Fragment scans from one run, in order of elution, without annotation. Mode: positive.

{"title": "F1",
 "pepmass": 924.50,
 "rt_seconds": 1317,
 "MZ": [914.6467, 915.6442, 910.6061, 901.5176, 902.5179, 916.6606, 911.6167, 627.5358, 909.5480, 911.4606, 903.5348, 912.6234, 307.2638, 919.5925, 913.4856, 628.5317, 904.5938, 905.5490],
 "rel": [100, 64, 50, 48, 41, 28, 26, 25, 24, 21, 19, 17, 16, 13, 13, 11, 10, 10]}

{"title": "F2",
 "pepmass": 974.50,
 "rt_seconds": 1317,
 "MZ": [958.6660, 959.6580, 954.6256, 960.6499, 957.6440, 963.6260, 963.4755, 955.6175, 964.5032, 307.2642, 507.2887, 545.2409, 965.5026, 523.2658, 953.5862, 543.2503, 527.3134, 971.6091],
 "rel": [100, 60, 38, 20, 16, 15, 14, 12, 12, 10, 10, 9, 9, 8, 8, 7, 6, 6]}

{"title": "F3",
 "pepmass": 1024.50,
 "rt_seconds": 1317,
 "MZ": [1002.6843, 1003.6910, 1019.5958, 1004.6998, 1011.6412, 1007.6749, 1017.6262, 1005.7116, 1020.7382, 561.4190, 1015.5944, 1008.6411, 577.3934, 1022.7782, 1021.5750, 1020.6003, 579.3479, 1005.5551],
 "rel": [100, 41, 26, 24, 17, 17, 17, 17, 16, 15, 15, 15, 14, 14, 14, 13, 12, 12]}

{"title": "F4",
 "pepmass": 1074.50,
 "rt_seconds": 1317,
 "MZ": [1067.6346, 1068.6398, 1069.6577, 561.4078, 615.3422, 1053.5594, 577.3898, 1066.6531, 637.3317, 1063.7015, 1061.6180, 1054.2332, 533.3772, 541.4007, 1052.7362, 1065.6488, 599.3532, 1071.7568],
 "rel": [100, 52, 50, 29, 27, 26, 23, 23, 21, 20, 20, 20, 19, 19, 19, 18, 18, 18]}

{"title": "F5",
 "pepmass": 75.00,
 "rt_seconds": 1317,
 "MZ": [59.0484, 72.0795, 53.0004, 60.0444, 70.0632, 53.0373, 69.0435, 61.0296, 68.0448, 55.0538, 58.0257, 56.0494, 67.0528, 65.0381, 72.0383, 51.0217, 58.8646, 58.0631],
 "rel": [100, 28, 20, 19, 14, 14, 13, 12, 8, 8, 6, 6, 5, 5, 4, 4, 4, 3]}

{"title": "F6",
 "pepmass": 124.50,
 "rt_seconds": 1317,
 "MZ": [59.0482, 118.0847, 65.0388, 73.0642, 121.0289, 58.0654, 122.0954, 77.0384, 79.0529, 93.0562, 91.0557, 106.0645, 108.0774, 72.0805, 80.0500, 107.0762, 115.0527, 55.0551],
 "rel": [100, 85, 64, 48, 44, 43, 36, 34, 33, 33, 29, 28, 28, 23, 20, 19, 19, 18]}

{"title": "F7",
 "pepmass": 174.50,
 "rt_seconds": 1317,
 "MZ": [158.1536, 149.0238, 102.0900, 107.0809, 135.1036, 79.0535, 81.0681, 93.0660, 73.0627, 57.0685, 159.1579, 158.0968, 117.0605, 170.0959, 91.0517, 131.0811, 149.0960, 121.1012],
 "rel": [100, 35, 15, 13, 12, 10, 10, 10, 10, 10, 10, 10, 9, 9, 9, 8, 7, 7]}

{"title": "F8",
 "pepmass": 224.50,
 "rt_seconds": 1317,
 "MZ": [205.1602, 149.0237, 163.1483, 93.0708, 220.1818, 133.1013, 95.0868, 121.1019, 67.0546, 131.0862, 207.1707, 135.1170, 145.1011, 206.1611, 119.0863, 81.0705, 107.0859, 109.1021],
 "rel": [100, 63, 38, 34, 29, 28, 25, 25, 24, 21, 21, 20, 20, 20, 20, 19, 19, 19]}

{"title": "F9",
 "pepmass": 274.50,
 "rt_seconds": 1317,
 "MZ": [149.0228, 270.2786, 81.0689, 95.0848, 150.0259, 67.0536, 263.2365, 271.2816, 256.2987, 121.1011, 245.2252, 135.1172, 69.0694, 205.0855, 57.0697, 251.1991, 123.1163, 133.1002],
 "rel": [100, 29, 13, 13, 11, 11, 9, 8, 7, 7, 7, 6, 6, 6, 6, 6, 6, 6]}

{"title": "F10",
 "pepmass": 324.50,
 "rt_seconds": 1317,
 "MZ": [313.2757, 314.2793, 239.2379, 312.3624, 315.2603, 185.1171, 57.0690, 95.0841, 241.1799, 71.0842, 240.2383, 281.2461, 81.0692, 313.3700, 121.1006, 123.1151, 257.2490, 304.3032],
 "rel": [100, 31, 29, 27, 15, 13, 10, 10, 10, 9, 9, 7, 7, 6, 6, 6, 6, 6]}

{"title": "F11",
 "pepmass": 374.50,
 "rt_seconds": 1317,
 "MZ": [353.2651, 149.0225, 354.3340, 363.3065, 319.2968, 336.3255, 337.3103, 277.1451, 357.2826, 361.2742, 354.2698, 369.2397, 343.2593, 357.1577, 355.3262, 95.0849, 346.2155, 347.3046],
 "rel": [100, 83, 61, 61, 48, 45, 39, 38, 32, 31, 28, 26, 25, 24, 24, 23, 23, 22]}

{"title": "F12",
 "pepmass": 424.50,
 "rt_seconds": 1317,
 "MZ": [405.3402, 387.3248, 403.3382, 411.3230, 421.3345, 413.3387, 389.3404, 407.3253, 149.0220, 401.3353, 406.3423, 417.3365, 385.3075, 419.3348, 404.3415, 375.3264, 415.3517, 199.1604],
 "rel": [100, 79, 70, 59, 47, 46, 38, 37, 37, 36, 35, 32, 31, 30, 28, 21, 20, 20]}

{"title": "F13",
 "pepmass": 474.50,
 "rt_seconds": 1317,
 "MZ": [223.1691, 431.3544, 447.3471, 449.3619, 467.3741, 469.3291, 457.3669, 415.3565, 465.3622, 433.3677, 413.3413, 429.3391, 395.3495, 389.3401, 463.3471, 417.3683, 459.3802, 411.3255],
 "rel": [100, 85, 81, 66, 63, 55, 55, 51, 50, 47, 46, 45, 43, 42, 40, 38, 37, 36]}

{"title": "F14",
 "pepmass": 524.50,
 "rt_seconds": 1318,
 "MZ": [521.4180, 503.4067, 501.3930, 519.4001, 522.4223, 504.4127, 505.3290, 517.3858, 515.3698, 485.3973, 502.3948, 475.3789, 507.3463, 279.2306, 493.3886, 281.2462, 467.3860, 520.4068],
 "rel": [100, 100, 75, 58, 50, 47, 45, 43, 37, 37, 29, 28, 28, 25, 25, 25, 24, 24]}

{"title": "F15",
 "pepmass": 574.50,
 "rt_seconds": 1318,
 "MZ": [561.4092, 559.3837, 557.3624, 562.4145, 550.6263, 551.3702, 521.4188, 553.3829, 279.2311, 555.3493, 560.3894, 563.4186, 558.3671, 552.3743, 539.4307, 551.6293, 559.4618, 519.4048],
 "rel": [100, 59, 45, 41, 39, 36, 31, 30, 26, 25, 24, 21, 20, 18, 17, 16, 13, 12]}

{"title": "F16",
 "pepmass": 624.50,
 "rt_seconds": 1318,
 "MZ": [615.4470, 617.4612, 603.4067, 605.4283, 609.4596, 619.4774, 607.4519, 613.4507, 618.4619, 601.4924, 621.4200, 606.4310, 604.4106, 573.4530, 620.4860, 610.1880, 611.4557, 591.4667],
 "rel": [100, 94, 94, 90, 86, 82, 57, 49, 46, 46, 46, 43, 40, 39, 39, 39, 39, 38]}

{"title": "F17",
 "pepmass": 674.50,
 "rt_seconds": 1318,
 "MZ": [663.4532, 651.4615, 665.4518, 664.4560, 652.4674, 650.4446, 661.4155, 672.5261, 653.4741, 657.4249, 669.4063, 659.4279, 671.4281, 655.4263, 607.3948, 660.4426, 666.4676, 551.3266],
 "rel": [100, 93, 57, 54, 44, 43, 40, 38, 38, 30, 29, 28, 28, 21, 20, 19, 19, 17]}

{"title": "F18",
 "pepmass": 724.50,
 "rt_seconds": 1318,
 "MZ": [184.0743, 703.5824, 716.5563, 704.5788, 701.4254, 721.5021, 707.4946, 717.5627, 715.4594, 722.4890, 706.4811, 708.5049, 705.4774, 718.5696, 717.4770, 709.4780, 702.5444, 711.4156],
 "rel": [100, 41, 34, 30, 30, 28, 27, 24, 23, 19, 18, 17, 17, 15, 15, 14, 13, 12]}

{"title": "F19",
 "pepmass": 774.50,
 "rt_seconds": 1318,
 "MZ": [767.5477, 756.5547, 184.0726, 757.5485, 761.5583, 768.5444, 760.5710, 769.5448, 759.4695, 758.5560, 765.5176, 754.5170, 771.5441, 753.5198, 752.5807, 764.5271, 772.5599, 755.5128],
 "rel": [100, 90, 85, 65, 65, 63, 59, 51, 42, 41, 39, 30, 23, 23, 22, 22, 22, 21]}

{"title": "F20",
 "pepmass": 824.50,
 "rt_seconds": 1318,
 "MZ": [806.5754, 807.5703, 804.5577, 803.4932, 818.5118, 184.0736, 822.5567, 805.5541, 820.5262, 808.5721, 819.5182, 815.5428, 802.5555, 813.5709, 811.5120, 817.5680, 575.5066, 307.2640],
 "rel": [100, 53, 47, 46, 41, 40, 39, 37, 29, 28, 27, 22, 22, 21, 21, 20, 20, 15]}

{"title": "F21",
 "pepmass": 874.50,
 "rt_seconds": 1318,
 "MZ": [870.6088, 871.5975, 866.5854, 851.5530, 603.5338, 853.5625, 852.5498, 874.4937, 872.5684, 575.5034, 855.5651, 868.5568, 867.5836, 857.5127, 854.5729, 601.5172, 869.5518, 859.5601],
 "rel": [100, 80, 67, 67, 50, 43, 43, 41, 39, 38, 37, 35, 32, 32, 31, 26, 25, 24]}

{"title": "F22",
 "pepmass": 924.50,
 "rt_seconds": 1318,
 "MZ": [914.6466, 915.6531, 901.5261, 910.6090, 916.6343, 627.5418, 913.5623, 909.5560, 902.5300, 911.6154, 903.5479, 307.2642, 628.5424, 904.6068, 919.5854, 917.6671, 922.5840, 298.9979],
 "rel": [100, 71, 43, 43, 29, 22, 21, 21, 20, 19, 15, 14, 10, 9, 8, 8, 8, 8]}

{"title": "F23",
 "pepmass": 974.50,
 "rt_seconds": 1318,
 "MZ": [958.6675, 959.6636, 960.6741, 957.6210, 956.6456, 954.6367, 955.6451, 963.4829, 963.6168, 307.2628, 964.4717, 965.5012, 961.4637, 523.2612, 507.2909, 545.2394, 970.6426, 971.6924],
 "rel": [100, 62, 22, 21, 19, 19, 18, 15, 11, 11, 10, 10, 10, 9, 9, 9, 8, 8]}

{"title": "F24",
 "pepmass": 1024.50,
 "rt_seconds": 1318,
 "MZ": [1002.6871, 1003.6918, 1007.6342, 577.3841, 1004.6727, 1022.7667, 1022.5921, 531.3278, 557.3606, 1021.6343, 561.4124, 1019.6377, 1020.5707, 1017.5859, 1009.5651, 1005.5812, 1020.6405, 1019.5664],
 "rel": [100, 76, 38, 31, 30, 29, 26, 22, 22, 20, 20, 18, 18, 18, 18, 18, 17, 17]}

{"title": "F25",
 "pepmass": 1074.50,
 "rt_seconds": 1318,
 "MZ": [1067.6538, 1068.6553, 559.4028, 561.4182, 1061.6841, 1063.6345, 1064.6610, 1065.6550, 543.2356, 577.3876, 1069.6874, 1071.7029, 1065.7396, 1066.7179, 575.3759, 569.2999, 615.3384, 1055.7628],
 "rel": [100, 50, 33, 30, 29, 27, 26, 24, 23, 22, 22, 19, 18, 18, 16, 16, 16, 15]}

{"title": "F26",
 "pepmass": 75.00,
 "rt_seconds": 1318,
 "MZ": [59.0478, 69.0430, 53.0011, 60.0437, 53.0378, 61.0288, 51.0214, 65.0380, 70.0625, 72.0440, 52.0267, 68.0506, 60.0785, 55.0505, 58.0285, 56.0444, 69.1207, 61.0507],
 "rel": [100, 19, 18, 14, 13, 10, 6, 6, 5, 5, 4, 4, 3, 3, 2, 2, 2, 2]}

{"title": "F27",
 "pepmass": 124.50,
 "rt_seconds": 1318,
 "MZ": [59.0493, 118.0862, 65.0388, 122.0966, 108.0827, 73.0646, 107.0706, 72.0818, 77.0377, 79.0551, 91.0532, 93.0602, 121.0296, 106.0663, 121.0851, 120.0793, 114.0919, 109.0111],
 "rel": [100, 81, 74, 54, 48, 41, 39, 36, 34, 33, 33, 27, 27, 23, 23, 22, 20, 19]}

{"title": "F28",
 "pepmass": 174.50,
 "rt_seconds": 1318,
 "MZ": [158.1550, 149.0243, 102.0918, 107.0837, 93.0649, 159.1567, 135.1036, 73.0644, 163.0430, 170.0999, 172.1031, 91.0550, 158.0957, 157.0871, 162.1172, 79.0526, 81.0703, 57.0692],
 "rel": [100, 23, 14, 11, 11, 10, 10, 10, 10, 9, 9, 9, 9, 8, 8, 8, 8, 7]}

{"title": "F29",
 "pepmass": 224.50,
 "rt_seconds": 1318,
 "MZ": [205.1588, 149.0235, 163.1486, 93.0682, 81.0678, 207.1720, 67.0529, 220.1809, 79.0521, 121.0996, 95.0839, 91.0535, 149.0969, 145.1016, 135.0816, 135.1169, 107.0832, 219.1785],
 "rel": [100, 87, 37, 35, 33, 32, 32, 29, 28, 28, 26, 25, 24, 24, 22, 22, 21, 20]}

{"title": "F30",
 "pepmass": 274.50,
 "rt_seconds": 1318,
 "MZ": [149.0217, 270.2776, 150.0252, 271.2824, 81.0687, 95.0842, 57.0692, 67.0526, 205.0845, 256.2979, 263.2341, 251.1971, 158.1529, 135.1143, 121.0270, 121.0991, 245.2254, 133.0991],
 "rel": [100, 35, 12, 8, 8, 7, 6, 6, 6, 6, 6, 6, 6, 5, 5, 4, 4, 4]}

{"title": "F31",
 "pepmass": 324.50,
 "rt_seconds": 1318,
 "MZ": [313.2739, 239.2366, 312.3621, 314.2781, 315.2534, 241.1788, 185.1162, 57.0695, 95.0848, 257.2478, 139.1113, 240.2383, 81.0691, 281.2484, 71.0855, 305.2518, 109.1014, 147.0804],
 "rel": [100, 33, 27, 27, 15, 13, 13, 11, 10, 10, 9, 8, 8, 8, 8, 6, 6, 6]}

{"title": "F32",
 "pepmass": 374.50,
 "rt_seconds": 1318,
 "MZ": [353.2647, 354.3400, 149.0234, 319.3002, 337.3141, 336.3294, 363.3129, 361.2755, 355.3386, 301.2904, 369.2397, 277.1471, 338.3196, 319.1971, 81.0709, 357.1591, 95.0848, 83.0862],
 "rel": [100, 95, 84, 71, 63, 57, 48, 43, 34, 27, 26, 25, 24, 23, 23, 22, 22, 22]}

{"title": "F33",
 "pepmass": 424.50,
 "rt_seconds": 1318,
 "MZ": [405.3402, 387.3244, 403.3430, 411.3222, 421.3373, 413.3372, 149.0229, 415.3377, 389.3364, 401.3339, 417.3371, 407.3253, 419.3321, 406.3377, 385.3074, 171.1346, 404.3399, 388.3264],
 "rel": [100, 85, 62, 58, 45, 42, 41, 39, 38, 37, 36, 35, 34, 32, 32, 28, 28, 26]}

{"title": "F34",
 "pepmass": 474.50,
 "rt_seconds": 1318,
 "MZ": [223.1680, 447.3462, 431.3543, 449.3625, 469.3297, 467.3744, 413.3405, 457.3648, 429.3380, 395.3491, 415.3542, 433.3662, 389.3404, 411.3265, 465.3613, 417.3662, 463.3498, 448.3499],
 "rel": [100, 81, 61, 51, 44, 44, 39, 38, 38, 37, 37, 36, 36, 35, 35, 31, 30, 30]}

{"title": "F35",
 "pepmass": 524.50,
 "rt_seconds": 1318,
 "MZ": [503.4058, 521.4176, 501.3915, 519.4011, 522.4212, 504.4116, 517.3865, 505.3282, 515.3719, 485.3984, 507.3430, 467.3869, 502.3951, 520.4053, 391.3550, 475.3781, 281.2461, 506.3304],
 "rel": [100, 93, 70, 57, 55, 47, 41, 40, 36, 34, 31, 29, 28, 25, 24, 22, 22, 20]}

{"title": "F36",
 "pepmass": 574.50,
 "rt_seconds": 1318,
 "MZ": [561.4134, 559.3832, 557.3632, 562.4180, 551.3712, 550.6290, 553.3854, 521.4215, 279.2326, 555.3489, 560.3882, 563.4224, 558.3654, 552.3749, 551.6311, 539.4325, 554.3906, 522.4230],
 "rel": [100, 60, 52, 42, 36, 34, 32, 30, 28, 27, 24, 24, 19, 17, 16, 16, 15, 12]}

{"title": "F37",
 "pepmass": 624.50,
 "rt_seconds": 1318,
 "MZ": [605.4184, 615.4484, 617.4558, 603.4067, 619.4805, 609.4590, 621.4228, 607.4523, 611.4523, 618.4683, 613.4421, 620.4684, 604.4039, 616.4484, 591.4665, 606.4281, 601.4814, 279.2341],
 "rel": [100, 91, 86, 84, 77, 73, 58, 54, 50, 48, 46, 45, 45, 43, 39, 39, 38, 37]}

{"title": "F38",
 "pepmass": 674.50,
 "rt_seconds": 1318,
 "MZ": [651.4589, 663.4505, 664.4495, 661.4055, 665.4418, 653.4340, 652.4643, 650.4485, 672.5245, 659.3915, 671.4189, 655.4129, 657.4008, 669.4058, 666.4376, 607.3889, 654.4526, 184.0723],
 "rel": [100, 94, 48, 46, 45, 41, 39, 36, 34, 33, 26, 25, 24, 23, 19, 18, 17, 16]}

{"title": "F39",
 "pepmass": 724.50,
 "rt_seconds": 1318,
 "MZ": [184.0722, 703.5729, 716.5529, 707.5012, 701.4034, 717.5442, 721.4819, 715.4386, 706.4987, 704.5660, 719.4635, 702.4072, 708.4991, 703.4356, 722.5110, 717.4620, 713.4319, 705.5120],
 "rel": [100, 46, 35, 34, 33, 26, 23, 23, 21, 19, 17, 16, 14, 14, 12, 12, 11, 11]}

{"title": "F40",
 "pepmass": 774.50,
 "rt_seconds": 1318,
 "MZ": [756.5547, 184.0721, 767.5427, 768.5383, 757.5507, 760.5796, 769.5468, 772.5601, 758.5631, 761.5789, 751.5613, 759.4702, 753.5148, 765.5261, 764.5331, 763.5236, 307.2610, 752.5540],
 "rel": [100, 90, 84, 68, 63, 55, 49, 42, 39, 39, 38, 30, 28, 27, 25, 23, 21, 21]}

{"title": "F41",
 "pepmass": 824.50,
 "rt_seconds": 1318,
 "MZ": [806.5739, 807.5744, 804.5563, 805.5602, 818.5162, 803.5054, 184.0741, 822.5545, 815.5554, 819.5081, 820.5402, 808.5830, 817.5683, 811.5294, 812.5169, 802.5317, 809.5387, 816.5473],
 "rel": [100, 61, 57, 43, 41, 39, 39, 38, 31, 30, 30, 25, 25, 22, 22, 21, 19, 19]}

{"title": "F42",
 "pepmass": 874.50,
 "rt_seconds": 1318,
 "MZ": [870.6161, 851.5529, 871.6109, 866.5836, 853.5572, 575.5058, 603.5344, 852.5592, 874.4891, 867.5983, 872.6000, 857.5118, 601.5181, 869.5774, 307.2639, 854.5820, 856.5504, 604.5394],
 "rel": [100, 94, 80, 56, 53, 48, 47, 43, 39, 39, 37, 36, 32, 29, 28, 24, 24, 23]}

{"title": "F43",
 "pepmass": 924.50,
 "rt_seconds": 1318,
 "MZ": [914.6457, 915.6459, 901.5186, 627.5381, 910.6150, 911.6076, 913.5840, 916.6496, 307.2615, 909.5496, 903.5283, 912.5646, 902.5293, 919.5960, 911.4534, 628.5380, 917.6585, 904.5625],
 "rel": [100, 58, 36, 27, 22, 21, 19, 18, 17, 15, 15, 15, 14, 14, 12, 12, 9, 9]}

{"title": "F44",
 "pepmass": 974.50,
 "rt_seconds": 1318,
 "MZ": [958.6600, 959.6698, 954.6321, 960.6736, 955.6358, 523.2543, 969.6190, 963.4727, 507.2835, 964.6247, 956.5972, 545.2378, 963.6579, 953.6680, 531.3464, 941.6555, 966.5188, 957.5865],
 "rel": [100, 75, 31, 28, 24, 18, 18, 15, 14, 14, 13, 13, 12, 12, 11, 11, 11, 11]}

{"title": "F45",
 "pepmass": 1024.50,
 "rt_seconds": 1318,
 "MZ": [1002.6936, 1003.6769, 577.3870, 1019.5968, 569.3062, 561.4102, 1004.6938, 1007.5927, 1014.5541, 561.2175, 1021.6248, 557.3652, 578.3831, 1001.6506, 599.3688, 1012.5649, 521.4191, 559.3741],
 "rel": [100, 63, 46, 40, 27, 27, 26, 25, 24, 21, 20, 20, 19, 18, 18, 17, 17, 17]}

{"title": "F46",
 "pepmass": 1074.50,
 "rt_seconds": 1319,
 "MZ": [1067.6504, 1063.6284, 1068.6620, 561.4114, 1064.6969, 1069.6732, 577.3884, 1071.7666, 615.3474, 575.3727, 543.2345, 1060.6908, 559.3815, 1065.6299, 1061.7505, 621.3369, 1072.6777, 1059.6511],
 "rel": [100, 66, 64, 46, 40, 35, 34, 29, 28, 26, 25, 24, 24, 22, 21, 21, 20, 20]}

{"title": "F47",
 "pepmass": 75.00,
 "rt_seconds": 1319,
 "MZ": [59.0497, 69.0436, 60.0453, 53.0016, 53.0405, 61.0372, 55.0538, 51.0230, 65.0390, 72.0791, 70.0666, 52.0273, 60.0827, 72.0459, 58.0651, 50.0163, 54.0390, 70.0454],
 "rel": [100, 23, 22, 16, 11, 9, 6, 5, 5, 5, 4, 4, 3, 3, 3, 2, 2, 2]}

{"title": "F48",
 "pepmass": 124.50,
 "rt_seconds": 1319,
 "MZ": [118.0861, 59.0490, 65.0392, 122.0970, 58.0662, 73.0654, 108.0808, 121.0305, 93.0614, 79.0539, 109.0111, 107.0741, 72.0812, 77.0398, 91.0547, 55.0540, 100.0751, 51.0238],
 "rel": [100, 93, 84, 69, 51, 50, 49, 49, 38, 35, 33, 33, 32, 31, 29, 24, 22, 19]}

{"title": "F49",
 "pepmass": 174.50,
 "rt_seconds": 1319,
 "MZ": [158.1527, 149.0225, 159.1567, 102.0902, 170.0927, 79.0535, 73.0640, 93.0672, 152.1449, 163.0405, 143.0759, 162.1256, 57.0685, 148.0910, 107.0835, 55.0530, 161.0954, 165.0774],
 "rel": [100, 16, 14, 13, 12, 10, 9, 8, 8, 8, 8, 8, 7, 7, 7, 7, 7, 7]}

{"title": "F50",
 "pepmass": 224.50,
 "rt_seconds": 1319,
 "MZ": [205.1573, 149.0231, 93.0702, 163.1467, 121.0997, 79.0539, 67.0545, 81.0700, 207.1721, 220.1810, 135.1151, 107.0847, 95.0850, 206.1614, 133.0993, 149.0952, 219.1748, 91.0549],
 "rel": [100, 76, 47, 39, 36, 33, 32, 32, 30, 28, 26, 26, 26, 25, 24, 24, 24, 22]}

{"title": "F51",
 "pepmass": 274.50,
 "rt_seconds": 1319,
 "MZ": [149.0213, 270.2777, 271.2808, 81.0678, 150.0245, 67.0527, 158.1513, 95.0833, 263.2353, 57.0688, 256.2980, 245.2244, 71.0841, 135.1157, 121.0981, 205.0835, 69.0684, 109.0992],
 "rel": [100, 51, 14, 10, 10, 10, 10, 9, 8, 8, 7, 6, 6, 6, 6, 6, 5, 5]}

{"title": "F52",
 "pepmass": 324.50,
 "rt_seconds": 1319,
 "MZ": [313.2735, 312.3636, 239.2374, 314.2761, 315.2535, 185.1174, 95.0850, 57.0698, 241.1814, 319.2986, 71.0855, 121.1004, 81.0702, 257.2444, 240.2383, 297.2761, 69.0691, 139.1105],
 "rel": [100, 35, 34, 26, 20, 17, 14, 13, 13, 11, 10, 10, 9, 9, 9, 8, 8, 7]}

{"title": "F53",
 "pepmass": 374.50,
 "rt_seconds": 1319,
 "MZ": [354.3372, 337.3114, 149.0243, 319.2987, 353.2636, 336.3267, 363.3077, 355.3354, 95.0859, 301.2863, 338.3276, 277.1460, 81.0705, 57.0706, 109.1015, 69.0701, 83.0856, 361.2896],
 "rel": [100, 58, 58, 54, 50, 46, 32, 30, 26, 25, 23, 21, 20, 19, 18, 18, 18, 17]}

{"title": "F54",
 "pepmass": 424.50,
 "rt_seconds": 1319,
 "MZ": [405.3450, 387.3248, 403.3454, 149.0229, 171.1373, 411.3242, 421.3349, 413.3424, 185.1175, 415.3363, 385.3075, 389.3356, 406.3467, 404.3325, 375.3258, 407.3339, 417.3345, 401.3399],
 "rel": [100, 83, 82, 63, 61, 56, 55, 54, 54, 49, 41, 38, 38, 35, 32, 32, 32, 30]}

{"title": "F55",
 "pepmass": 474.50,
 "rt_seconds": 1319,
 "MZ": [223.1686, 447.3452, 431.3523, 449.3607, 469.3271, 467.3737, 457.3651, 415.3536, 413.3392, 433.3650, 465.3662, 429.3421, 389.3400, 411.3260, 448.3513, 205.1571, 459.3826, 461.3810],
 "rel": [100, 88, 63, 54, 49, 48, 43, 41, 40, 39, 37, 37, 33, 31, 30, 30, 29, 29]}

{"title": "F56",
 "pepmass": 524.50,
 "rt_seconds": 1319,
 "MZ": [503.4076, 521.4174, 501.3936, 519.3998, 504.4124, 522.4217, 517.3856, 505.3282, 485.3976, 515.3706, 502.3954, 475.3781, 467.3878, 391.3565, 507.3439, 281.2457, 493.3860, 483.3803],
 "rel": [100, 96, 67, 53, 48, 48, 38, 37, 36, 35, 28, 27, 26, 26, 26, 25, 23, 22]}

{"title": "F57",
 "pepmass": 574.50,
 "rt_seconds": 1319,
 "MZ": [561.4102, 521.4181, 559.3810, 557.3600, 562.4139, 550.6263, 551.3687, 553.3836, 539.4319, 279.2305, 522.4224, 503.4078, 560.3860, 563.4227, 558.3668, 555.3519, 519.4034, 552.3727],
 "rel": [100, 64, 57, 43, 40, 40, 35, 35, 32, 32, 26, 23, 23, 21, 20, 17, 17, 16]}

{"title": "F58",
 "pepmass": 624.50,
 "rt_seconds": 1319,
 "MZ": [615.4484, 617.4613, 605.4184, 609.4593, 603.4083, 619.4780, 607.4457, 613.4379, 606.4269, 621.4149, 601.4893, 614.4505, 591.4596, 610.1871, 611.4517, 604.4116, 616.4531, 601.3838],
 "rel": [100, 98, 97, 87, 82, 74, 64, 59, 51, 50, 47, 47, 47, 46, 46, 45, 45, 43]}

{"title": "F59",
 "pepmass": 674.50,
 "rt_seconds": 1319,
 "MZ": [663.4446, 651.4584, 650.4412, 665.4410, 672.5211, 664.4496, 652.4575, 653.4238, 659.4106, 661.4095, 667.4219, 669.3922, 671.4190, 658.4893, 607.3867, 666.4444, 657.4388, 655.4175],
 "rel": [100, 91, 54, 53, 52, 52, 45, 40, 33, 32, 32, 29, 28, 27, 26, 23, 21, 20]}

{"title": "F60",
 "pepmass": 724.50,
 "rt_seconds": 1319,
 "MZ": [184.0733, 716.5520, 703.5729, 701.4094, 717.5634, 704.5702, 721.4786, 719.5331, 707.5045, 706.4907, 722.4705, 715.4459, 702.4277, 705.4967, 307.2633, 718.5740, 708.5017, 711.4149],
 "rel": [100, 39, 34, 31, 25, 24, 22, 20, 19, 18, 16, 16, 16, 16, 14, 13, 12, 12]}

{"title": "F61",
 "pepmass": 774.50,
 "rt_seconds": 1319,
 "MZ": [767.5496, 756.5577, 184.0738, 760.5798, 757.5469, 761.5547, 769.5304, 768.5555, 755.4812, 765.5248, 759.5515, 770.5275, 758.5578, 771.5366, 759.4705, 751.5680, 752.5464, 754.5432],
 "rel": [100, 99, 94, 72, 65, 63, 53, 44, 34, 33, 29, 28, 28, 27, 26, 25, 22, 21]}

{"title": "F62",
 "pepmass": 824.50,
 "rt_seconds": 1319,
 "MZ": [806.5729, 807.5748, 804.5609, 803.4952, 818.5096, 184.0754, 805.5594, 822.5531, 820.5267, 815.5414, 817.5647, 813.5808, 819.5441, 811.5314, 821.5353, 808.5664, 809.5646, 307.2634],
 "rel": [100, 62, 60, 53, 45, 44, 41, 41, 39, 33, 29, 27, 26, 25, 24, 22, 22, 15]}

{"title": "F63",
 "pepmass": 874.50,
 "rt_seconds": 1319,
 "MZ": [870.6169, 851.5450, 871.6215, 853.5607, 866.5817, 852.5565, 872.5969, 855.5660, 575.4968, 854.5440, 874.4925, 858.5453, 603.5349, 857.5231, 859.5450, 307.2627, 869.5599, 856.5781],
 "rel": [100, 68, 61, 44, 38, 35, 32, 30, 29, 26, 24, 23, 22, 19, 18, 17, 16, 16]}

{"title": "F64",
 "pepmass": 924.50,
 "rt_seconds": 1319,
 "MZ": [914.6469, 915.6412, 901.5259, 910.6060, 916.6408, 627.5298, 902.5206, 307.2627, 903.5425, 909.5540, 913.5831, 919.5869, 911.6086, 911.4475, 914.5124, 917.6570, 298.9929, 897.6185],
 "rel": [100, 61, 34, 24, 22, 18, 17, 14, 13, 13, 12, 12, 12, 11, 10, 10, 9, 8]}

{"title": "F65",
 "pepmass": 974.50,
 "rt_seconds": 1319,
 "MZ": [958.6601, 959.6650, 955.6392, 954.6293, 963.4827, 963.6284, 960.6777, 953.5433, 523.2602, 965.4841, 951.5303, 507.2857, 956.5982, 956.6522, 961.6719, 545.2349, 964.6567, 508.2883],
 "rel": [100, 58, 31, 25, 24, 18, 18, 17, 17, 16, 16, 13, 12, 12, 11, 11, 10, 10]}

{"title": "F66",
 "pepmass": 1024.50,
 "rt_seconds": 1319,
 "MZ": [1002.7128, 1003.7014, 561.4172, 577.3837, 1019.6307, 1022.7570, 1017.6638, 1004.6921, 1011.6113, 539.4326, 1007.6529, 531.3610, 1005.6321, 599.3700, 573.3566, 578.3928, 521.4300, 537.4174],
 "rel": [100, 82, 65, 63, 50, 46, 42, 39, 34, 32, 32, 32, 31, 31, 30, 28, 28, 25]}

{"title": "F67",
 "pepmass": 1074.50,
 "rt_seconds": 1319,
 "MZ": [1067.6520, 1068.6456, 1063.6743, 615.3434, 577.3928, 561.4189, 1069.6807, 1059.6136, 1051.5917, 1064.6432, 559.3906, 1066.6797, 1053.5884, 1064.7366, 545.2410, 562.4102, 1072.6244, 1065.6445],
 "rel": [100, 59, 43, 40, 40, 31, 29, 29, 27, 25, 25, 24, 23, 23, 22, 22, 22, 22]}

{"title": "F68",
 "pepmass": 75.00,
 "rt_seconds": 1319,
 "MZ": [59.0485, 69.0440, 60.0440, 53.0015, 61.0280, 53.0373, 70.0633, 58.8693, 55.0548, 51.0212, 73.0631, 72.0431, 50.0133, 71.0650, 59.5524, 60.0800, 58.0285, 72.0782],
 "rel": [100, 18, 16, 16, 12, 10, 6, 4, 4, 4, 4, 3, 3, 2, 2, 2, 2, 2]}

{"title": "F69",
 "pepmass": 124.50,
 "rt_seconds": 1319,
 "MZ": [59.0496, 65.0399, 118.0866, 73.0649, 58.0660, 77.0397, 114.0918, 107.0691, 108.0820, 122.0968, 93.0609, 121.0299, 72.0817, 120.0833, 91.0557, 106.0653, 115.0620, 121.0880],
 "rel": [100, 61, 48, 45, 42, 39, 37, 37, 36, 32, 29, 27, 25, 19, 19, 19, 17, 16]}

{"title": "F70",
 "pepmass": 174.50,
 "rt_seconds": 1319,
 "MZ": [158.1555, 149.0238, 107.0864, 102.0927, 159.1591, 149.1015, 135.1107, 91.0548, 163.1332, 105.0713, 57.0705, 170.0967, 77.0383, 73.0670, 81.0704, 172.1089, 55.0556, 158.0975],
 "rel": [100, 24, 13, 12, 12, 12, 12, 10, 10, 10, 10, 10, 10, 10, 9, 8, 8, 8]}

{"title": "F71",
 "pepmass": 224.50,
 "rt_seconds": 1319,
 "MZ": [205.1576, 149.0231, 93.0701, 163.1447, 121.1006, 81.0707, 220.1797, 107.0853, 67.0547, 95.0863, 206.1597, 219.1741, 145.1010, 91.0544, 207.1708, 131.0846, 149.0959, 119.0848],
 "rel": [100, 64, 46, 40, 36, 35, 33, 30, 30, 29, 27, 24, 23, 22, 22, 21, 21, 20]}

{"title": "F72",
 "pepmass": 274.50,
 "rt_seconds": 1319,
 "MZ": [149.0231, 270.2798, 271.2841, 158.1539, 81.0691, 150.0258, 95.0852, 67.0537, 263.2392, 205.0862, 57.0696, 245.2256, 256.3020, 251.2011, 71.0854, 121.1008, 135.1171, 69.0696],
 "rel": [100, 62, 19, 12, 11, 9, 9, 9, 8, 7, 7, 7, 7, 6, 6, 5, 5, 5]}

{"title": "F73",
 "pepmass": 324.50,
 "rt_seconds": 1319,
 "MZ": [313.2738, 312.3634, 239.2364, 314.2782, 315.2527, 185.1171, 241.1794, 319.2929, 121.0985, 57.0686, 313.3721, 281.2497, 297.2778, 270.2809, 95.0841, 240.2378, 257.2456, 69.0683],
 "rel": [100, 44, 30, 29, 24, 22, 19, 17, 15, 14, 14, 13, 13, 12, 12, 10, 10, 10]}

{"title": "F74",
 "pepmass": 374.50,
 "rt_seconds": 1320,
 "MZ": [354.3362, 319.2983, 337.3141, 336.3255, 149.0229, 353.2638, 355.3365, 363.3055, 338.3136, 301.2854, 95.0852, 81.0701, 343.2634, 357.2801, 69.0706, 320.3011, 135.1166, 83.0862],
 "rel": [100, 58, 55, 45, 41, 35, 33, 31, 28, 21, 21, 20, 19, 18, 18, 17, 16, 16]}

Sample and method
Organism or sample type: Homo sapiens
MS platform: TripleTOF 5600+
Study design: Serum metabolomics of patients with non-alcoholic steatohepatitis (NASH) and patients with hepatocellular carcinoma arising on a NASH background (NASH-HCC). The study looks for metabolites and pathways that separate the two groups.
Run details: method: SWATH positive mode; material: serum; clinical group: NASH with hepatocellular carcinoma
Title: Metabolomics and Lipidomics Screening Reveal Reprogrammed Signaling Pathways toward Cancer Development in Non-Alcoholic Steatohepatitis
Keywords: NASH, HCC, Cancer, Metabolomics
